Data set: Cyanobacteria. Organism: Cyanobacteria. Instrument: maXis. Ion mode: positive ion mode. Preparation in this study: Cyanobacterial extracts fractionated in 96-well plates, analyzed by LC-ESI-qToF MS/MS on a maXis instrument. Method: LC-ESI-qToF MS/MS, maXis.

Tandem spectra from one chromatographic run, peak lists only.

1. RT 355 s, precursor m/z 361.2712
Peak m/z  Intensity
359.2171  87
325.2132  27
303.1077  31
273.1419  36
271.1294  100
263.1450  30
251.1293  27
231.1290  36
230.1250  80
229.1205  38
218.1005  27
193.0819  37
189.0880  42
129.0747  36

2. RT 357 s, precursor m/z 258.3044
Peak m/z  Intensity
256.2965  100
256.2623  44
249.0400  28
223.0390  39
219.1803  31
215.1049  30
212.9247  40
206.0706  31
194.9288  27
179.9652  58
175.1136  35
173.0659  38
161.0980  28
107.0838  27

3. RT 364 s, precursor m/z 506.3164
Peak m/z  Intensity
504.2425  10
490.2973  8
472.2892  19
471.2908  41
470.2857  100
450.2396  11
372.2499  16
371.2419  10
366.1611  10
364.1668  17
344.2174  8
261.0999  8
203.1052  10
140.1064  8

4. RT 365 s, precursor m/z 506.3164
Peak m/z  Intensity
471.2943  30
470.2876  100
450.2329  11
442.2890  7
408.2384  8
403.2331  9
372.2442  8
371.2450  16
366.1584  14
365.1724  7
364.1658  31
351.1922  9
344.2196  11
174.0508  8

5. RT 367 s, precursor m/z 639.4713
Peak m/z  Intensity
583.3513  43
509.1417  42
503.8443  47
447.2665  52
405.1063  43
396.3239  44
391.1858  45
361.2286  100
326.2184  56
323.1995  49
280.2390  45
246.1031  43
171.0639  41
130.1552  41

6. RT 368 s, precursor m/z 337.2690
Peak m/z  Intensity
335.2176  18
319.2229  38
294.2408  17
235.1347  21
223.1268  18
222.1599  16
207.0990  41
205.0826  17
199.0618  15
195.1343  19
194.1265  50
149.0917  100
139.0707  18
135.0772  16

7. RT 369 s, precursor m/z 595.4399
Peak m/z  Intensity
537.3950  46
517.2869  46
441.7711  44
425.2873  41
395.1562  56
381.1232  42
375.8394  47
335.1919  100
334.1545  48
331.0809  42
311.2151  44
232.0996  42
194.0407  41
142.0584  46

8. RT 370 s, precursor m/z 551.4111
Peak m/z  Intensity
526.9989  82
449.2555  71
446.1359  66
357.1725  66
341.1711  88
303.2014  78
215.0933  100
197.0235  69
175.0084  86
169.0765  94
145.1008  68
139.1143  68
131.1150  77
49.9989  86

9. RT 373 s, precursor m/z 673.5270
Peak m/z  Intensity
364.1893  15
361.2322  52
361.1402  30
360.2238  21
359.2171  100
359.1374  41
358.1688  15
343.2112  16
341.2052  20
337.2329  34
258.1152  14
257.1126  39
235.1297  39
191.0667  27

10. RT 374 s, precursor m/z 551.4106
Peak m/z  Intensity
549.3853  68
549.3107  65
549.2594  62
548.3122  100
419.1878  63
363.0894  61
321.8636  61
320.9576  66
319.1671  72
306.0214  65
274.1145  58
274.0849  65
235.1320  87
186.0915  57

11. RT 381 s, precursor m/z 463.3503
Peak m/z  Intensity
461.3510  65
432.0797  51
430.0417  60
419.2011  50
403.1707  68
377.1919  64
355.0172  56
332.2117  52
236.0570  100
196.0484  81
186.0863  56
154.0229  61
127.0370  49
96.9186  51

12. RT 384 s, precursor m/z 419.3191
Peak m/z  Intensity
390.1027  43
377.1980  62
376.1759  41
340.2459  43
338.2333  86
337.2310  57
319.2292  100
305.1694  43
304.1622  44
250.0713  43
229.0754  43
223.0387  43
214.0879  43
152.0858  47

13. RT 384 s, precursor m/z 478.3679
Peak m/z  Intensity
476.3378  100
449.2840  82
435.3303  80
434.2629  82
424.1442  82
353.2042  87
342.9857  89
330.2097  84
247.0893  80
216.0313  80
151.1450  82
140.0671  91
133.1095  89
106.0261  80

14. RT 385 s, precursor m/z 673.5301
Peak m/z  Intensity
364.2822  19
362.2405  12
362.1378  12
361.2348  36
361.1338  47
360.1394  32
359.2151  54
359.1380  100
341.2030  14
337.2308  19
323.1596  13
234.1487  14
229.0798  24
207.0969  15

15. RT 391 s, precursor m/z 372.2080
Peak m/z  Intensity
370.3936  52
351.2108  56
310.2648  57
293.0906  65
258.2835  66
257.2198  51
253.1925  51
222.8393  57
200.9473  59
185.0996  52
180.9756  51
147.1210  71
122.0961  100
105.0706  61

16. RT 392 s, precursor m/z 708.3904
Peak m/z  Intensity
376.1180  4
375.1608  4
375.1140  21
374.3001  4
374.1633  7
373.1730  6
372.1674  20
362.1422  4
361.1362  28
360.1440  18
359.1375  100
356.1776  3
323.1615  3

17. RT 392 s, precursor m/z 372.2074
Peak m/z  Intensity
342.1501  76
337.1913  79
305.1411  83
302.2181  95
292.9033  91
258.3251  100
256.1742  78
237.1804  74
227.1340  76
207.0458  78
205.0778  72
200.0538  84
146.0778  97
141.0689  86

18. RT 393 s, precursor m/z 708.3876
Peak m/z  Intensity
377.1107  5
375.2449  10
375.1180  15
374.3029  13
374.1618  13
373.1707  8
372.1699  24
362.1354  6
361.1353  30
360.1410  19
359.7465  4
359.1369  100
358.1644  4
356.1752  4

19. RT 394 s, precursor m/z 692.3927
Peak m/z  Intensity
362.1391  4
361.1347  20
360.1408  24
359.1384  100
358.1715  12
357.1771  5
356.1718  24
346.2717  3
323.1621  7

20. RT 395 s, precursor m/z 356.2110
Peak m/z  Intensity
353.2669  19
341.2057  26
340.3152  19
339.2186  22
323.1610  100
301.1773  48
298.1400  20
239.0596  19
235.1318  29
230.8193  19
217.0796  22
177.1311  19
176.1104  20
93.0692  20

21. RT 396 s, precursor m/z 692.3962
Peak m/z  Intensity
361.1353  15
360.1403  22
359.1381  100
358.1700  5
356.2278  3
356.1742  14
323.1608  4

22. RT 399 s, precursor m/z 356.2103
Peak m/z  Intensity
354.6801  73
353.2025  63
323.1594  90
301.1732  91
271.7934  62
220.9344  100
217.0778  62
211.0650  64
187.1492  65
185.0456  62
172.0780  65
169.0973  72
153.0934  63
119.0897  62

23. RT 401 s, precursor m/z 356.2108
Peak m/z  Intensity
354.2169  70
323.1647  97
320.6901  61
313.2899  61
307.2407  68
292.7603  68
263.1929  62
231.1338  62
209.1196  69
193.0831  60
185.1321  60
159.1167  100
151.0378  68
149.1310  65

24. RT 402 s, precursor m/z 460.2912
Peak m/z  Intensity
458.2900  24
420.0639  25
405.2007  41
385.6701  26
376.1827  45
361.1302  36
360.1387  30
359.1338  100
308.1481  30
246.0348  26
226.1306  25
201.0873  35
135.0353  26
79.9873  29

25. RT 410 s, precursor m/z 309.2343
Peak m/z  Intensity
307.2653  100
307.2408  49
307.1896  46
300.2682  53
298.7325  41
278.1293  44
210.0148  42
197.0299  60
182.0862  43
161.1341  39
154.0902  40
149.0271  47
133.0914  49
123.1189  40

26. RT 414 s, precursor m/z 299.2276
Peak m/z  Intensity
297.2400  75
271.1611  68
269.1564  88
263.2287  62
259.1352  44
257.2457  59
251.1379  69
223.1494  55
185.1335  100
179.1747  45
161.1302  60
159.1154  58
155.0726  45
125.0936  43

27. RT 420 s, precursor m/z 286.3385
Peak m/z  Intensity
284.3301  100
284.2972  20
243.1035  14
237.2169  17
219.2058  35
218.9182  12
204.1671  15
157.1176  12
149.1674  12
144.1043  14
142.0182  11
137.1266  11
134.1076  13
127.1518  13

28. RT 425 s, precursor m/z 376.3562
Peak m/z  Intensity
374.6875  29
329.2267  28
319.2346  35
313.2055  27
311.3595  37
311.2544  100
265.0329  32
263.1252  32
262.1707  27
256.0565  27
254.1910  27
248.1304  27
222.1302  28
203.1364  32

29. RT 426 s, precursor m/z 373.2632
Peak m/z  Intensity
371.1706  45
346.2433  52
345.2320  86
335.1924  37
327.2620  40
327.2186  100
308.2581  49
271.1947  50
270.1822  38
254.1942  44
253.1847  99
251.1673  61
98.9725  36
76.9034  37

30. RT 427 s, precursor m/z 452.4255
Peak m/z  Intensity
373.2210  7
345.2292  6
327.2211  8
310.2430  4
309.2488  17
308.7495  43
308.2473  100
289.2003  4
271.1945  5
210.1352  3
201.1318  3
182.1216  6
173.1181  7
164.1135  7

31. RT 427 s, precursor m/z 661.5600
Peak m/z  Intensity
615.4855  6
401.2346  5
391.2361  4
377.3221  16
376.3186  100
376.1629  14
375.2277  6
374.2300  8
373.2859  4
373.2254  63
373.1710  5
345.2290  27
328.2227  9
327.2207  12

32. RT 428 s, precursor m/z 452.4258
Peak m/z  Intensity
373.2304  10
345.2297  10
327.2241  16
311.2493  6
310.2462  7
309.2503  21
308.7488  73
308.2475  100
210.1355  6
191.1283  8
182.1229  9
173.1203  8
164.1143  8
149.0135  9

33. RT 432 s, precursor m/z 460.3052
Peak m/z  Intensity
441.3747  50
417.1576  52
401.7500  54
389.3242  100
379.2229  50
351.2543  53
325.2208  50
264.3111  50
241.1841  53
202.1339  50
177.1683  56
174.0302  90
161.1297  93
145.1021  50

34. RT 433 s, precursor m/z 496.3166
Peak m/z  Intensity
494.5634  77
493.3291  77
482.2507  67
394.7022  64
378.2393  65
359.1559  68
345.1558  76
312.2520  64
304.1541  65
261.9099  68
248.0929  68
246.1099  63
232.1060  63
226.9454  100

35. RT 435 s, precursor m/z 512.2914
Peak m/z  Intensity
494.2980  85
479.2455  78
472.9373  84
416.2524  100
361.2610  78
346.1883  91
291.2003  80
289.9149  76
288.8656  98
253.0918  91
195.1043  75
187.0706  89
173.0506  80
163.1480  91

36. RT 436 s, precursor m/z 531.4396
Peak m/z  Intensity
529.4144  71
468.8484  67
372.1389  67
371.1684  80
370.2030  93
360.2217  85
354.2123  100
339.1167  80
328.1594  72
258.1275  69
213.0529  90
199.1129  75
194.9376  93
174.0860  82

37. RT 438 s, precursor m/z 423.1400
Peak m/z  Intensity
421.2374  3
391.1211  3
390.1176  7
389.1187  45
388.1232  17
387.1215  100
324.2452  4
311.2557  4
262.1759  4

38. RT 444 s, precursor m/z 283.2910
Peak m/z  Intensity
281.2637  37
267.1563  40
266.1436  100
243.2874  33
238.1690  33
219.2168  30
218.1277  33
196.1815  29
155.0895  33
141.1309  38
135.1140  28
131.0812  28
122.1053  38
121.0995  35

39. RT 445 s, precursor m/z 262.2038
Peak m/z  Intensity
249.9424  80
247.1725  98
241.1225  90
238.1686  73
236.0913  75
220.9399  75
214.0036  68
212.0926  73
208.9286  100
199.1100  78
178.1311  95
137.1315  78
116.9671  85
107.0840  72

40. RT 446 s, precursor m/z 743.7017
Peak m/z  Intensity
392.3103  27
377.3187  9
376.3200  8
376.1683  6
375.3061  41
374.3018  100
373.1297  6
335.3385  6
312.1623  5
298.8177  6
262.1763  12
181.1580  6
175.1508  5
107.9650  7

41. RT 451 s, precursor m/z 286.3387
Peak m/z  Intensity
284.3282  57
275.7108  50
275.1495  67
268.1588  49
267.1623  100
266.7066  48
266.2032  53
261.1372  53
261.0439  62
243.1375  62
215.0959  47
211.2020  48
160.1422  52
107.0734  46

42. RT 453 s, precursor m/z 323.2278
Peak m/z  Intensity
321.2393  98
321.2072  82
320.1454  100
312.2591  84
303.1774  78
282.2684  84
275.1995  74
262.1998  82
255.1913  74
233.0801  86
221.0876  74
211.0448  90
149.1093  84
105.0715  98

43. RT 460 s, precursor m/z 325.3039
Peak m/z  Intensity
323.2461  34
323.1922  100
286.3083  62
286.1546  26
285.7251  30
250.1244  26
235.0036  24
190.0318  26
187.8792  27
184.8695  32
179.1387  27
171.0979  28
137.0893  29
125.0934  25

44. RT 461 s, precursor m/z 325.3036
Peak m/z  Intensity
323.1950  100
307.2617  22
286.3109  25
285.2748  32
285.1707  18
271.1937  22
209.1901  19
170.0637  21
164.1557  25
147.1187  27
133.1024  25
109.1070  20
101.9459  23
46.0694  24

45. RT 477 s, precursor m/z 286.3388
Peak m/z  Intensity
284.2574  33
284.2305  22
267.1588  21
261.2437  33
260.0582  23
257.1720  21
244.2351  33
243.2308  100
220.9356  25
211.8982  25
176.2160  24
149.1407  22
140.0217  27
121.0278  24

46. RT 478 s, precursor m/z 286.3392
Peak m/z  Intensity
284.2948  69
273.1071  32
268.3002  46
247.1251  34
244.2332  52
243.2325  100
231.1821  34
221.0105  31
220.9333  48
220.0560  28
193.0637  37
173.1523  33
172.0935  31
108.0806  38

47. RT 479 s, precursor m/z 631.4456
Peak m/z  Intensity
629.4313  7
628.4403  16
572.3663  12
571.3635  22
554.6862  7
513.3448  11
512.3446  37
511.4377  7
511.3380  100
325.2096  7
264.1814  8
221.8454  6
221.1495  6
220.9335  6

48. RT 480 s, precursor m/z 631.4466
Peak m/z  Intensity
629.4369  5
628.4283  4
572.3657  6
571.3616  12
551.3825  3
550.3806  3
513.3465  6
512.3418  35
511.3400  100

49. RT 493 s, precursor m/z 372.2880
Peak m/z  Intensity
369.2800  100
365.2081  81
362.8051  83
350.2050  97
347.2325  78
329.1942  78
309.1760  81
258.2837  71
220.9397  84
204.1160  78
199.0677  71
198.1171  83
170.0118  75
121.1001  86

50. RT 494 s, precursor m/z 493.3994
Peak m/z  Intensity
477.3593  49
461.3088  41
411.2227  35
393.2556  86
391.2467  100
365.2654  37
350.2450  53
332.1904  40
275.0973  35
232.1243  35
220.9280  45
156.0411  45
153.9786  34
139.9841  37

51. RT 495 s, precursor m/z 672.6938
Peak m/z  Intensity
670.2991  75
669.2980  92
612.2755  39
611.2720  95
610.2774  39
609.2731  96
604.4252  33
531.3536  38
530.3554  100
529.3462  82
434.8695  36
417.1984  34
378.7079  34
193.1552  34

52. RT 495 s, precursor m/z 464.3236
Peak m/z  Intensity
461.2810  96
441.1242  96
428.1120  91
425.3663  94
424.1461  92
418.3372  92
406.3898  92
388.0619  91
385.6863  100
381.3456  100
359.1348  96
351.3233  89
351.2875  98
329.2069  89

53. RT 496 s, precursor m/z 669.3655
Peak m/z  Intensity
612.2739  12
611.2745  26
610.2733  18
609.2780  23
589.3694  9
531.3560  14
530.3539  36
529.3497  100
449.1886  11
359.1864  12
358.1815  11
305.1753  10
299.1907  9
139.8689  9

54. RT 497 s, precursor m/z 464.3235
Peak m/z  Intensity
462.2752  100
451.0502  54
406.2013  70
405.2834  52
399.2456  57
381.1707  57
352.2936  73
331.6647  54
297.1792  53
251.0414  51
181.9247  51
153.0812  57
150.0365  59
102.0565  74

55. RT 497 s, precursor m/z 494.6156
Peak m/z  Intensity
475.3242  75
464.3995  53
394.2716  57
391.2424  75
379.2541  57
350.2388  60
329.1944  91
288.9228  100
276.1676  56
226.9538  52
225.1476  52
220.9369  71
206.9030  54
157.1003  55

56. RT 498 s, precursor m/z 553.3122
Peak m/z  Intensity
550.2424  99
523.6973  43
409.2303  40
381.2791  39
355.1898  40
350.9278  43
331.3131  39
301.1367  42
285.1236  44
252.0732  40
235.1277  100
200.9531  39
177.1259  52
130.0941  39

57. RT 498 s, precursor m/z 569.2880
Peak m/z  Intensity
567.3959  74
493.8240  55
489.1967  52
483.6980  56
440.1464  66
438.2908  56
397.3075  52
362.9340  67
281.1429  59
250.1813  100
226.0980  60
209.1671  64
196.0501  59
173.0974  63

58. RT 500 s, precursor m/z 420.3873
Peak m/z  Intensity
403.3324  28
402.3332  100
318.2397  23
292.2116  18
279.2139  24
278.2115  51
265.1977  23
264.1947  34
250.2042  24
249.2040  59
248.1951  46
220.1697  24
192.1304  27
164.1021  23

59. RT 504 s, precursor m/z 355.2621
Peak m/z  Intensity
352.2538  56
347.2253  51
337.2978  52
335.2963  65
335.2581  52
331.3050  81
252.1997  51
229.1087  61
219.1806  62
212.2026  100
205.0126  57
191.1720  55
158.9738  58
137.1338  57

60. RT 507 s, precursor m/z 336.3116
Peak m/z  Intensity
317.2399  80
314.2170  100
313.2619  91
300.2328  71
298.8450  71
297.2065  82
286.0619  71
218.1625  80
187.1292  95
187.0867  73
178.1363  93
149.0218  71
109.0987  84
63.0914  73

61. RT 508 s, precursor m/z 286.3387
Peak m/z  Intensity
284.3341  46
284.2948  100
282.9535  40
238.9485  49
208.8905  51
177.1600  56
155.0987  42
151.0908  42
126.9674  48
116.9495  37
88.9765  53

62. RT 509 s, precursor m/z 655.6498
Peak m/z  Intensity
525.1817  4
341.2909  6
340.2907  19
339.2857  100
337.2348  4

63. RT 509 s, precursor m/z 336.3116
Peak m/z  Intensity
319.2927  69
314.9645  92
313.6663  96
313.2011  78
268.2946  73
257.1493  90
194.9841  92
184.1693  78
172.1403  84
153.0488  100
137.9899  71
109.0964  76

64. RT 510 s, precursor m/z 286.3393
Peak m/z  Intensity
284.2916  100
283.0970  21
278.1540  22
268.2945  38
248.1045  20
243.2456  21
211.1249  24
187.1159  20
179.0317  23
173.0916  20
161.0395  27
157.0573  20
156.8853  20
121.0231  22

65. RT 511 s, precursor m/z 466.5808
Peak m/z  Intensity
439.2198  100
427.2636  81
425.2958  70
423.7666  100
423.2288  82
394.8125  84
378.2776  91
344.2687  86
339.2625  70
327.8523  88
307.2636  100
245.1834  70
193.0747  70
179.0641  86

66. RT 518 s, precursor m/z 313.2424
Peak m/z  Intensity
311.2610  74
295.2987  80
288.8785  85
286.8463  82
268.0050  85
265.2433  100
238.2542  78
238.0577  74
234.2318  82
175.9572  82
174.9952  76
171.1343  76
151.1105  94
142.9397  83

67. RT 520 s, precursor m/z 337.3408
Peak m/z  Intensity
335.2177  63
335.1741  63
335.1450  66
313.2160  63
297.3132  100
253.2927  75
223.1961  72
207.1203  64
197.2247  70
174.9058  63
167.1725  63
156.8908  80
113.1319  78
97.0989  77

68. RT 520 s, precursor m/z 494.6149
Peak m/z  Intensity
435.3008  61
389.2657  55
371.4285  61
371.2790  62
362.9377  100
307.3105  57
288.9266  60
276.1574  62
270.3228  70
258.0887  61
226.9472  87
221.0461  57
215.0875  64
116.9454  61

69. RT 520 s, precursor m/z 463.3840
Peak m/z  Intensity
461.3298  84
460.3059  100
458.2451  71
445.3252  69
428.3216  75
401.2276  75
334.1986  95
319.2168  71
302.2599  75
260.8707  82
193.0085  76
184.0724  82
181.0694  89
145.0073  89

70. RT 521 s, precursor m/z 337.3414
Peak m/z  Intensity
335.2214  48
331.2159  100
313.2074  43
312.2403  40
303.2368  56
297.3137  39
295.1942  80
294.7284  43
294.2311  51
285.7222  36
285.2248  82
257.2490  62
141.1637  30
111.1178  40

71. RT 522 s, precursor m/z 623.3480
Peak m/z  Intensity
605.2690  58
577.2391  42
560.2351  45
559.2308  88
551.2581  43
550.2493  43
549.2377  46
532.2417  51
531.2349  55
515.2468  47
421.3133  47
420.3102  38
290.1824  58
262.1766  100

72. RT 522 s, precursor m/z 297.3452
Peak m/z  Intensity
277.1340  6
276.2649  9
275.2555  25
258.2809  6
258.2505  24
257.2471  100
240.2386  8
239.2376  25
201.1789  9
165.1633  6
158.9638  9
113.1331  6
111.1157  8
109.1024  7

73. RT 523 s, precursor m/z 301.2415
Peak m/z  Intensity
293.1045  15
288.1656  13
281.3331  13
279.1614  15
276.2621  22
259.2527  32
258.2513  100
257.2509  26
250.1719  14
240.2400  28
234.1537  13
136.1220  14
111.1156  13
109.1012  13

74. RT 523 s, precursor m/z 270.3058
Peak m/z  Intensity
268.2886  65
251.2336  53
251.2115  55
233.8493  58
233.2276  100
185.1295  55
179.1389  59
158.9612  61
155.1065  62
149.1287  72
139.1097  70
129.1337  64
111.1135  62
50.9318  69

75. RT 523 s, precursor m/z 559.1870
Peak m/z  Intensity
556.3892  4
540.4213  4
531.9255  4
510.3196  4
488.1895  4
414.8404  4
408.3413  4
311.2297  4
303.2150  9
302.2124  15
301.2113  100
263.1317  4
247.3006  5
230.2636  4

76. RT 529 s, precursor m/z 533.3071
Peak m/z  Intensity
517.2534  18
516.2495  48
515.2452  100
501.2218  26
500.2237  41
488.2411  18
487.2427  15
486.2048  30
485.1990  15
461.2379  21
444.2269  20
254.9757  17
195.0906  18
155.1093  19

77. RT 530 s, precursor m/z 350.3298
Peak m/z  Intensity
342.7096  87
331.3196  69
331.2484  71
328.7435  71
293.2138  73
271.2826  88
271.1384  75
265.0981  77
194.1411  96
185.1352  100
155.1810  81
131.0001  87
118.9987  71
112.9903  75

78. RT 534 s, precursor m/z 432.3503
Peak m/z  Intensity
430.2787  51
421.7464  34
414.2896  31
389.2033  31
353.3401  31
339.2228  29
321.2146  33
320.8723  31
236.0943  33
226.9515  100
196.9791  44
161.0932  29
157.0979  30
122.0546  32

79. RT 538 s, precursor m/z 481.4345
Peak m/z  Intensity
479.3306  19
463.3755  22
381.2841  11
380.2834  24
379.2795  100
368.2824  10
367.2835  22
365.2709  8
338.2746  9
254.1787  9
239.1574  8
237.0713  11
169.0822  8
151.0340  9

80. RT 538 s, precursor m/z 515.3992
Peak m/z  Intensity
451.1380  61
438.2736  61
413.2890  68
413.2447  100
412.2299  62
404.2018  61
403.2343  91
371.2517  64
371.2080  71
336.2565  59
299.2230  59
239.2379  70
176.9694  62
172.9585  67

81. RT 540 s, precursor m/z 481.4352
Peak m/z  Intensity
479.3336  13
464.3773  9
463.3748  42
380.2824  19
379.2811  100
378.2743  11
370.2691  9
367.2779  35
339.2796  14
338.2775  13
337.2689  34
295.2224  9
183.0985  11
113.0219  15

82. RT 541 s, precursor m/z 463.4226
Peak m/z  Intensity
460.7701  49
447.3345  49
439.3161  66
421.3333  53
413.7791  57
353.3098  100
352.3344  60
332.1248  62
264.9551  57
185.8856  53
175.0690  57
158.9762  66
149.0970  59
96.9108  54

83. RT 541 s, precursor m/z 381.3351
Peak m/z  Intensity
379.3018  79
365.3476  71
365.3188  77
342.1021  69
340.2021  67
313.2110  58
261.1443  79
249.1786  100
243.2095  73
221.2240  85
217.2057  77
205.1894  88
199.1550  75
109.1010  81

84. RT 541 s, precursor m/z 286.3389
Peak m/z  Intensity
284.8284  13
284.2949  100
268.2967  12
239.1831  14
220.9361  16
216.9184  13
181.8791  13
164.1457  18
144.9309  17
134.8252  18
122.0546  16

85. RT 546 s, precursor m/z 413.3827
Peak m/z  Intensity
396.3411  73
395.3254  87
371.1618  100
293.7521  56
291.1253  54
240.1840  57
203.1422  71
175.1120  79
161.1487  67
147.1187  60
131.0846  56
127.8908  51
111.1135  51
91.0533  51

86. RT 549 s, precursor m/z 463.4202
Peak m/z  Intensity
445.3514  58
439.2837  61
405.2480  58
381.0935  56
374.3610  78
347.2629  73
327.2453  61
314.7716  64
278.8661  58
258.8922  58
243.9395  64
242.2870  100
167.0083  63
109.0989  92

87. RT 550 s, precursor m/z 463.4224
Peak m/z  Intensity
461.2774  57
427.3630  53
425.2185  59
403.3763  49
385.2331  49
349.2713  56
332.1360  49
299.0963  52
270.3099  51
242.2858  100
168.0616  61
151.0349  90
149.0583  59
130.9967  54

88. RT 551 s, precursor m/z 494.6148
Peak m/z  Intensity
492.5516  50
490.5753  42
477.3563  48
422.6702  48
412.0609  43
373.2101  76
352.8053  42
301.2162  43
282.0779  40
228.9642  46
226.9507  100
166.0862  42
158.9612  57
140.0712  40

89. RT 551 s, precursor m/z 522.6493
Peak m/z  Intensity
520.5786  86
520.3107  58
459.9251  54
423.3148  100
394.2597  49
388.8539  45
359.7343  71
350.2648  65
337.1333  52
325.2424  60
320.8641  55
226.9394  45
193.0805  48
143.0374  56

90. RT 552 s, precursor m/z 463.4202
Peak m/z  Intensity
461.3243  100
460.2794  35
415.3512  35
385.2319  30
353.2988  37
330.9113  32
264.1559  33
242.2855  36
226.9575  35
221.1616  43
219.0569  36
207.0317  48
168.9240  35
167.0671  39

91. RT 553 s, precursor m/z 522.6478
Peak m/z  Intensity
520.5831  69
519.3658  100
488.9323  59
444.4940  52
429.3556  50
423.3092  59
397.7754  51
386.9998  80
296.9559  59
271.3200  51
270.3169  50
270.2721  54
252.0041  54
135.0446  50
